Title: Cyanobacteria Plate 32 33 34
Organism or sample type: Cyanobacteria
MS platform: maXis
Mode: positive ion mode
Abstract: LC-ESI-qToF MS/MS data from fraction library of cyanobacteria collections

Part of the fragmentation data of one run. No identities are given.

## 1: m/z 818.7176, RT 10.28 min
183.0668   75
360.3209   335
361.3251   181
481.3865   1000
482.3919   274
483.3892   60
815.5660   46

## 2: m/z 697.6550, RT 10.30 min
127.0610   23
360.3232   1000
361.3271   361
362.3228   44
441.3081   27
442.3071   24
695.5314   108

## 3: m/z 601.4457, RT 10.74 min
345.2035   105
601.4443   1000

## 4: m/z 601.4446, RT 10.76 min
223.1579   31
315.1986   54
345.2043   134
346.2168   51
373.2305   29
583.4211   30
599.4573   38
601.4453   1000

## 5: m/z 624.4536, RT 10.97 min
97.0766   49
395.2409   353
396.2398   82
621.4321   127
622.0341   140
622.4382   175
624.4528   1000

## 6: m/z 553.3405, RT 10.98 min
385.1494   55
441.2183   157
442.2270   90
497.2795   1000
497.3901   47
498.2829   432
499.2884   93
515.2885   71
550.6288   72
553.3398   57

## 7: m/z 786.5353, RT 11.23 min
123.0906   210
124.0866   1000
125.0880   162
126.1019   99
495.2655   54
663.4492   82
664.4552   58

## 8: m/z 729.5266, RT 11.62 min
685.4344   1000
686.4384   560
687.4384   132
688.4390   61
725.5662   38
727.4892   58
727.5508   65
729.5245   430

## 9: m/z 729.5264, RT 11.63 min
685.2953   59
685.4350   1000
685.5261   88
686.4375   506
687.4405   366
726.6359   72
727.5522   136
729.5251   421

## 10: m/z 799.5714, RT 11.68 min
119.0643   68
136.0866   60
307.2616   111
795.6093   64
796.6337   43
797.5080   123
797.6354   67
799.5717   1000

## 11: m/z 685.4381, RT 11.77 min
685.4385   1000

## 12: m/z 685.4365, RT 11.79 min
683.5486   41
685.4359   1000

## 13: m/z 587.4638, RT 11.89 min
165.0557   37
268.1121   54
357.2476   62
358.2493   35
376.2583   34
445.3289   35
585.4502   74
587.4636   1000

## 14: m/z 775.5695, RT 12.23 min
283.2641   55
775.5707   1000

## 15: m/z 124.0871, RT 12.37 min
107.0744   45
124.0874   1000

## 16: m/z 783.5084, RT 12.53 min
143.0695   5
221.1157   5
403.2477   52
404.2520   14
585.3793   8
601.3743   17
602.3774   7
783.5070   1000
